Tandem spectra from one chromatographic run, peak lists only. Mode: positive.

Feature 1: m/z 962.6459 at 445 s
104.1070: 10, 184.0717: 13, 496.3404: 5, 524.3688: 100, 525.3691: 34, 526.3793: 6

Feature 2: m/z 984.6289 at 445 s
104.1089: 22, 184.0732: 9, 487.2811: 10, 488.2837: 3, 518.3300: 3, 524.3706: 100, 525.3804: 6, 546.3511: 84, 547.3538: 31, 548.3597: 6

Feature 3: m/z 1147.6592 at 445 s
104.1053: 6, 524.2929: 4, 524.3693: 100, 525.3749: 20, 526.3757: 5, 546.3481: 12

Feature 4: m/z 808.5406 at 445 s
104.1061: 7, 184.0733: 100, 185.0797: 9, 524.3655: 6, 546.3497: 17, 547.3604: 10, 806.5689: 8

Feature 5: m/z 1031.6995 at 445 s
104.0881: 4, 104.1077: 25, 184.0770: 18, 205.0802: 3, 342.2961: 3, 450.3061: 4, 524.3687: 100, 525.3716: 23, 546.3589: 24, 547.3014: 3, 547.3560: 10, 549.3931: 3, 550.3930: 7, 728.5208: 3, 729.5846: 3

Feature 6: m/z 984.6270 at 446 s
104.1089: 15, 129.0579: 3, 184.0735: 19, 487.2839: 14, 488.2745: 7, 522.3598: 4, 524.3676: 100, 525.3766: 7, 546.2737: 4, 546.3486: 92, 547.3513: 38, 548.3561: 8, 550.3851: 17, 551.3901: 4

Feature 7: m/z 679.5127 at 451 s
184.0700: 13, 351.1784: 4, 351.2486: 100, 352.2556: 23

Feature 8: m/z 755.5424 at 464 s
184.0735: 16, 377.2672: 15, 378.2682: 4, 401.2664: 100, 402.2699: 24, 403.2731: 4

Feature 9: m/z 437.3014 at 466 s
81.0673: 8, 95.0872: 6, 97.1025: 8, 105.0712: 13, 112.9996: 100, 123.0815: 6, 155.1376: 7, 169.0220: 15, 171.0285: 6, 193.1979: 5, 201.1588: 6, 269.2291: 7, 287.2262: 10, 300.1817: 7, 422.3608: 7

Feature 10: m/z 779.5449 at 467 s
184.0735: 100, 185.0756: 4, 401.2674: 76, 402.2698: 25, 403.2713: 3, 427.2804: 4

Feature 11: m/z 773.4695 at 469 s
124.9962: 5, 184.0735: 100, 185.0781: 14, 260.0346: 5, 263.2390: 6, 331.1709: 5, 332.1744: 7, 337.2785: 22, 347.1584: 6, 363.1596: 11, 377.1519: 9, 377.2724: 5, 379.1584: 15, 380.1560: 7, 403.1857: 11, 405.2086: 10, 406.2098: 8, 419.2173: 6, 422.2043: 5, 445.1974: 5, 453.1936: 10, 700.4319: 7

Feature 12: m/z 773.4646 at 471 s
184.0727: 100, 185.0734: 7, 295.0691: 5, 331.1714: 16, 332.1761: 6, 337.2691: 7, 363.1702: 12, 371.1656: 4, 377.1451: 4, 379.1614: 18, 393.1316: 5, 394.1348: 4, 395.1550: 4, 403.1605: 7, 403.1871: 7, 404.1594: 5, 405.2040: 4, 406.2131: 5, 417.1694: 6, 419.1887: 5, 421.2090: 4, 421.2528: 6

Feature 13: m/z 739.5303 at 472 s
86.0953: 5, 87.0821: 4, 123.1212: 5, 165.0906: 4, 175.1438: 4, 184.0740: 100, 185.0773: 23, 186.0789: 9, 196.0700: 3, 204.0774: 3, 217.0249: 3, 253.1133: 3, 263.2056: 4, 263.2371: 10, 306.2793: 3, 313.2772: 4, 335.1757: 3, 337.2821: 7, 379.2698: 4, 411.2055: 9, 413.2028: 3, 739.5326: 45

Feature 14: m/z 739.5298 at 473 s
86.0965: 5, 116.0719: 8, 120.0674: 5, 125.0036: 6, 184.0319: 3, 184.0738: 100, 185.0775: 20, 186.0770: 13, 187.0675: 3, 227.1756: 4, 263.1423: 12, 377.2768: 4, 459.3532: 3, 739.5310: 13

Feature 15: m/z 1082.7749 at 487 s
86.0876: 3, 146.9830: 4, 183.0485: 4, 183.9948: 3, 582.0671: 3, 695.4758: 10, 697.4697: 11, 728.5284: 5, 752.5198: 6, 753.4619: 4, 753.5815: 4, 754.4325: 7, 754.5337: 100, 754.6726: 4, 755.5423: 44, 756.4294: 3, 756.5546: 71, 757.5599: 19, 758.5677: 6

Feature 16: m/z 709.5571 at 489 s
184.0731: 27, 353.2652: 100, 354.2689: 21, 377.2668: 5, 379.2813: 84, 380.2835: 19, 381.2883: 4

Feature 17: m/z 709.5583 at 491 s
184.0732: 27, 353.2664: 100, 354.2700: 22, 377.2674: 3, 379.2823: 84, 380.2858: 18

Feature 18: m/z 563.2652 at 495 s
91.0524: 6, 95.0846: 10, 109.1029: 6, 111.1182: 7, 121.0978: 4, 123.1186: 6, 133.1039: 7, 135.1153: 7, 137.0956: 5, 148.1192: 4, 149.1355: 7, 161.1293: 6, 165.1647: 6, 166.1626: 4, 175.1470: 4, 179.1402: 7, 189.1628: 5, 245.2265: 7, 263.2316: 7, 504.2562: 7, 561.4889: 8, 563.2641: 100

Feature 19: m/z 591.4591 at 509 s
116.0816: 2, 164.1495: 2, 165.0880: 2, 184.0721: 4, 233.1022: 2, 290.1803: 2, 292.7850: 2, 293.2100: 31, 294.2115: 7, 321.2382: 15, 322.2470: 6, 342.1962: 2, 556.2451: 2, 589.3965: 2, 591.4589: 100

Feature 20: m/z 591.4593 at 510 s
86.1005: 1, 91.0538: 2, 148.9899: 1, 158.0759: 1, 184.0730: 5, 195.1724: 1, 224.1390: 1, 235.1210: 1, 293.2076: 24, 294.2136: 5, 295.2190: 1, 305.0702: 1, 321.2394: 21, 322.2365: 4, 347.0738: 1, 409.3744: 2, 416.3677: 1, 475.1570: 1, 505.2132: 1, 533.2483: 2, 534.2721: 1, 591.4598: 100

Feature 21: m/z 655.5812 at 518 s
99.0761: 5, 126.0700: 6, 181.1266: 5, 183.0592: 5, 330.1342: 4, 337.2587: 12, 338.2763: 6, 339.2870: 100, 340.2908: 20, 341.2922: 7, 498.2935: 4, 576.4066: 4

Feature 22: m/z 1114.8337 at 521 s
184.0741: 3, 600.5114: 3, 721.4910: 7, 723.4944: 7, 724.4881: 3, 779.5542: 5, 780.4574: 6, 780.5494: 65, 781.5502: 32, 782.5653: 100, 783.4464: 3, 783.5703: 42, 784.5813: 10, 808.6029: 3

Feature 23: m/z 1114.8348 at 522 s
204.0847: 4, 721.4733: 8, 722.4874: 4, 723.4879: 9, 724.4974: 3, 755.5389: 5, 756.5524: 4, 758.5651: 4, 778.5346: 4, 780.4055: 3, 780.5497: 100, 781.5475: 33, 782.4830: 11, 782.5649: 96, 783.5651: 44, 784.5663: 13, 808.5883: 4

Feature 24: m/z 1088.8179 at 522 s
695.4755: 5, 696.4628: 4, 697.4774: 10, 698.4698: 3, 752.5295: 8, 753.5217: 8, 753.5950: 5, 754.4125: 4, 754.5344: 100, 755.5405: 39, 756.5516: 79, 757.5543: 38, 758.5602: 12, 780.5310: 3

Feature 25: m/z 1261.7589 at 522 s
186.0768: 5, 204.0871: 23, 366.1391: 100, 367.1407: 18, 368.1404: 4

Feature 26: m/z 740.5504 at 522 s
146.9813: 15, 184.0743: 100, 185.0768: 8, 306.2804: 14, 535.5007: 3, 601.5219: 6, 602.5175: 3, 603.5359: 4, 681.4819: 9, 682.4943: 5, 683.4620: 4, 740.5601: 7

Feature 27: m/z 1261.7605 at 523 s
186.0769: 7, 204.0897: 19, 205.0904: 5, 366.1385: 100, 367.1421: 15, 368.1412: 4

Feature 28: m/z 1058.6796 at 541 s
184.0759: 6, 279.1795: 5, 314.2663: 7, 368.9484: 6, 554.4856: 6, 554.5275: 14, 555.5118: 9, 572.5265: 100, 573.5291: 43, 574.5393: 11, 622.0220: 11

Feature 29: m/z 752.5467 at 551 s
92.0563: 3, 101.0606: 4, 119.0875: 4, 121.0961: 4, 135.1197: 4, 146.9810: 13, 161.1242: 4, 171.1187: 5, 184.0732: 100, 185.0746: 4, 191.1829: 4, 245.2255: 3, 287.0251: 3, 331.2703: 3, 361.2737: 12, 362.2819: 7, 364.2956: 5, 387.2910: 5, 390.2788: 6, 446.3245: 4, 609.5160: 5, 749.5565: 4

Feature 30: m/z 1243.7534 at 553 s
168.0629: 4, 186.0777: 6, 204.0873: 24, 205.0963: 4, 366.1381: 100, 367.1398: 20, 368.1355: 4

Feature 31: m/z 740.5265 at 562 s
118.0858: 4, 124.0196: 6, 132.1049: 9, 133.0950: 5, 135.1098: 5, 146.9810: 8, 147.1172: 6, 161.1304: 5, 184.0719: 100, 185.0800: 15, 186.0839: 8, 256.1896: 5, 277.2130: 10, 284.1497: 5, 306.2793: 41, 307.2701: 5, 332.2986: 5, 599.5060: 7, 600.5084: 6, 601.5219: 9, 602.4750: 4, 738.4833: 4

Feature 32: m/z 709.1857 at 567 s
115.0757: 7, 117.0904: 7, 175.1107: 6, 175.1306: 10, 184.0410: 6, 184.0740: 100, 185.0762: 11, 186.0814: 11, 274.8292: 5, 359.2517: 6, 566.4934: 5, 706.5538: 5, 707.4194: 5, 707.5350: 7

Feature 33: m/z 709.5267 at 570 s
117.0914: 14, 132.1034: 13, 167.1794: 5, 175.1386: 13, 176.1462: 6, 177.1594: 7, 184.0741: 100, 185.0772: 26, 186.0717: 7, 195.0347: 5, 200.1510: 5, 219.1623: 5, 233.1690: 5, 291.1975: 5, 655.4493: 5, 706.5349: 6, 707.5067: 7

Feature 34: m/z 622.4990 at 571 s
107.0853: 11, 135.1133: 12, 161.1272: 12, 173.0956: 13, 191.9600: 17, 246.2294: 11, 264.2715: 15, 289.9391: 14, 310.9298: 14, 333.9420: 12, 352.9704: 12, 353.9557: 11, 393.9683: 22, 413.9771: 15, 414.9527: 14, 415.9600: 18, 455.9989: 31, 457.0056: 16, 475.9968: 40, 477.9889: 34, 540.0063: 100, 558.0218: 22

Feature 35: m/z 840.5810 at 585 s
114.0957: 4, 147.1130: 4, 151.1105: 6, 184.0747: 100, 185.0724: 8, 208.0003: 8, 235.2129: 6, 271.2267: 10, 300.2672: 4, 312.2654: 4, 337.2737: 5, 385.2751: 4, 419.1878: 4, 426.3364: 5, 506.2428: 5, 517.3666: 4, 651.5330: 5, 653.5400: 10, 655.5759: 12, 656.5845: 4, 837.5948: 4, 838.4927: 4

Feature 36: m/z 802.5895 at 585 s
121.0993: 6, 145.0846: 5, 146.9789: 11, 184.0738: 100, 185.1301: 6, 204.0271: 4, 265.2563: 5, 284.0126: 8, 293.2545: 4, 306.2658: 5, 310.0095: 6, 319.3020: 4, 329.2432: 5, 345.0670: 5, 407.3223: 6, 460.3872: 4, 499.1938: 5, 621.4574: 5, 745.4417: 5, 747.4942: 6, 802.5801: 4

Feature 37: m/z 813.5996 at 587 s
117.0921: 7, 133.0906: 3, 173.1180: 3, 184.0727: 100, 185.0800: 8, 233.1725: 8, 351.2563: 4, 389.2525: 3, 500.3777: 4, 563.3772: 3, 628.5322: 4, 629.5439: 5, 630.5627: 8, 809.5838: 4, 810.4952: 3, 810.5883: 16, 811.6222: 8

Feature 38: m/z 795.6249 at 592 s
83.0880: 6, 103.0761: 6, 115.0528: 5, 135.1038: 6, 172.1085: 6, 175.1328: 20, 176.1384: 9, 184.0730: 100, 185.0499: 8, 185.0802: 9, 203.1257: 6, 291.2150: 14, 329.2830: 7, 338.2775: 6, 433.2472: 6, 555.5132: 9, 572.5181: 12, 573.5299: 9, 606.5438: 9, 621.4265: 6, 656.5855: 6, 733.3785: 6

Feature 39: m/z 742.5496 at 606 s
81.0687: 8, 100.0872: 12, 117.0930: 14, 120.9693: 8, 157.1290: 7, 175.1323: 7, 184.0736: 100, 185.0776: 16, 233.1736: 9, 287.2424: 7, 305.2184: 7, 306.2838: 15, 307.2888: 15, 313.2778: 10, 341.1224: 7, 505.3199: 6, 601.5202: 7, 602.5179: 8, 603.5225: 22, 604.5363: 17, 605.5479: 8, 740.5596: 17

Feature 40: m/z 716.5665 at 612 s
109.1011: 7, 184.0726: 94, 248.2447: 4, 252.2713: 21, 253.2696: 5, 264.1292: 4, 264.2668: 100, 265.2715: 22, 266.2730: 10, 272.2512: 6, 282.2807: 14, 283.2798: 4, 506.4985: 6, 518.4901: 22, 519.4971: 7, 520.4910: 4, 536.5074: 19, 538.5105: 4, 575.5094: 4, 577.5297: 7, 578.5331: 7, 714.5245: 4

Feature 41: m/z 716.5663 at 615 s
184.0717: 32, 252.2677: 20, 264.2680: 100, 265.2689: 21, 272.2589: 4, 282.2808: 16, 283.2783: 3, 506.4961: 6, 518.4909: 18, 519.5021: 5, 520.5071: 7, 536.5026: 12, 537.5082: 5, 577.5063: 3

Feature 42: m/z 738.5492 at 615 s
86.0950: 5, 95.0857: 6, 115.0790: 6, 117.0918: 20, 120.0791: 5, 157.1248: 6, 164.0033: 6, 175.1319: 13, 179.1773: 7, 184.0736: 100, 185.0753: 14, 277.2096: 6, 304.2716: 7, 306.2734: 18, 307.2849: 6, 350.2453: 5, 410.3075: 7, 424.2986: 6, 535.5069: 6, 565.4650: 5, 679.4672: 9, 738.5447: 64

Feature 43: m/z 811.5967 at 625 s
146.9829: 4, 184.0730: 100, 185.0783: 11, 186.0813: 3, 207.9985: 20, 337.2726: 5, 808.5791: 4

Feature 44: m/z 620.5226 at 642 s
109.1009: 38, 123.1190: 62, 130.0645: 27, 131.0864: 43, 133.1046: 27, 161.1292: 56, 187.1553: 30, 217.1961: 29, 223.1813: 27, 248.2438: 34, 261.2221: 29, 267.1377: 49, 291.9456: 29, 293.2441: 100, 393.9704: 52, 413.9726: 55, 489.4036: 42, 540.0028: 38, 553.4565: 27, 558.0110: 35, 559.9889: 28, 600.4914: 37

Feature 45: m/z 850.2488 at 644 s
223.0589: 21, 239.0916: 7, 281.0498: 19, 285.0127: 15, 297.0876: 12, 299.0620: 33, 341.0224: 13, 355.0683: 100, 356.0732: 21, 357.0659: 15, 359.0297: 25, 360.0369: 11, 369.1240: 7, 371.1035: 46, 372.0999: 12, 373.0829: 9, 374.0806: 7, 429.0847: 29, 430.0809: 11, 445.1183: 11, 447.1237: 11, 675.5289: 9

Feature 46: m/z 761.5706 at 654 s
101.0926: 9, 117.0921: 7, 149.0417: 5, 175.1339: 5, 184.0429: 7, 184.0718: 100, 185.0749: 16, 189.0662: 7, 233.1797: 7, 234.1822: 5, 279.0924: 6, 282.0551: 5, 331.1903: 5, 331.2281: 5, 432.3021: 7, 457.2329: 5, 458.2813: 5, 467.2930: 6, 577.5019: 6, 584.4633: 5, 643.5261: 8, 644.5228: 8

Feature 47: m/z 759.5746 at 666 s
115.0771: 9, 117.0940: 13, 146.9869: 11, 175.1358: 10, 176.1395: 6, 184.0725: 100, 189.9609: 6, 233.1732: 8, 234.1825: 6, 291.2158: 7, 299.0637: 6, 371.2480: 7, 445.2812: 7, 447.2924: 16, 457.2588: 11, 496.8245: 6, 563.3740: 7, 622.4141: 6, 638.4852: 6, 679.4435: 9, 698.4727: 6, 737.5127: 7

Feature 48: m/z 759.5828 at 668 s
99.0851: 6, 101.0585: 6, 166.1249: 7, 175.1332: 23, 184.0737: 100, 185.0751: 12, 233.1731: 11, 273.1798: 6, 279.1663: 6, 351.2498: 6, 385.2480: 6, 430.2952: 6, 438.7810: 7, 447.2850: 14, 448.2988: 7, 464.3289: 6, 487.3476: 6, 496.3311: 9, 563.3693: 10, 637.4554: 7, 638.4841: 11, 757.5558: 7

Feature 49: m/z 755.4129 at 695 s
115.0706: 5, 135.0055: 5, 138.9057: 6, 176.1371: 8, 184.0751: 14, 360.2639: 6, 552.5097: 5, 564.3654: 6, 619.4717: 5, 633.5114: 5, 639.4952: 100, 640.5031: 40, 641.4875: 9, 694.4033: 5, 753.6030: 7

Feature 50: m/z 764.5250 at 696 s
101.0698: 100, 101.0922: 10, 102.0955: 7, 117.0838: 8, 157.1215: 15, 159.1347: 15, 175.1317: 29, 176.1390: 6, 184.0762: 11, 197.1145: 11, 233.1782: 12, 255.1508: 6, 329.7472: 7, 447.2854: 6, 505.3356: 10, 564.3739: 6, 621.4207: 10, 622.4329: 6, 639.4945: 80, 640.5037: 18, 641.4578: 8, 680.4537: 9

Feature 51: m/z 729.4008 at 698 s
184.0744: 4, 185.1176: 3, 613.4547: 6, 614.4779: 4, 685.4311: 100, 686.4385: 71, 687.4481: 18, 688.4365: 4

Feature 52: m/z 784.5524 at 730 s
83.0887: 5, 115.0695: 6, 117.0947: 7, 146.9807: 11, 164.0200: 5, 176.0648: 6, 184.0276: 6, 184.0488: 9, 184.0745: 100, 185.0789: 7, 207.9941: 6, 352.7071: 8, 437.7971: 5, 447.2911: 5, 529.3686: 6, 599.5003: 6, 717.5643: 7, 725.5052: 11, 781.5461: 5, 782.5245: 7

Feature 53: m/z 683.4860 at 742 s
101.0958: 10, 117.0928: 13, 175.0419: 8, 175.1268: 25, 186.1237: 10, 197.1120: 9, 215.1467: 11, 233.1779: 16, 234.1783: 12, 291.2063: 10, 351.2289: 11, 389.2536: 12, 390.2602: 11, 447.2932: 20, 505.3383: 25, 506.3441: 10, 563.3746: 11, 615.4918: 100, 616.4935: 63, 617.5065: 24, 621.4200: 15, 679.4506: 17

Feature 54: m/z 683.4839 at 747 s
117.0915: 37, 157.1203: 12, 175.1309: 17, 233.1800: 12, 291.2204: 10, 313.1981: 10, 331.2122: 15, 371.2336: 13, 380.2530: 11, 389.2514: 53, 438.2697: 9, 447.2954: 46, 448.2966: 20, 467.3100: 10, 505.3346: 46, 563.3817: 16, 615.4373: 11, 615.4966: 100, 616.4951: 36, 621.4235: 42, 679.4709: 15, 680.4697: 11

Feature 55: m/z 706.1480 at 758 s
98.0686: 5, 184.0747: 17, 233.1834: 5, 323.1572: 5, 380.2488: 5, 389.2668: 5, 447.2890: 6, 505.3286: 5, 564.3872: 5, 641.5079: 100, 642.5121: 16

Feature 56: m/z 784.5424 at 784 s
90.9742: 6, 117.0867: 6, 157.1271: 7, 158.1229: 6, 184.0725: 100, 185.0789: 6, 197.1138: 11, 207.9967: 5, 215.1444: 6, 216.1638: 8, 233.1792: 8, 291.2080: 7, 292.9585: 6, 323.9356: 5, 392.3167: 6, 445.2743: 6, 527.8450: 6, 722.4684: 6, 723.4958: 9, 781.5502: 10, 782.5678: 28

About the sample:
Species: Mus musculus
MS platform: maXis
Study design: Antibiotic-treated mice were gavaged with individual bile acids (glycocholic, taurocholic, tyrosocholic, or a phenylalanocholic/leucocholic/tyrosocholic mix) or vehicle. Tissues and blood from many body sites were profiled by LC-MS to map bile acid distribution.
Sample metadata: treatment: gavage of Taurocholic acid; method: C18 reverse phase, ESI positive, maXis Impact HD; material: colon; background: antibiotic treated (ampicillin, vancomycin, neomycin, metronidazole); extract: methanol-water (7:3); health: healthy
Study: Antibiotic Mice All Tissue
Repository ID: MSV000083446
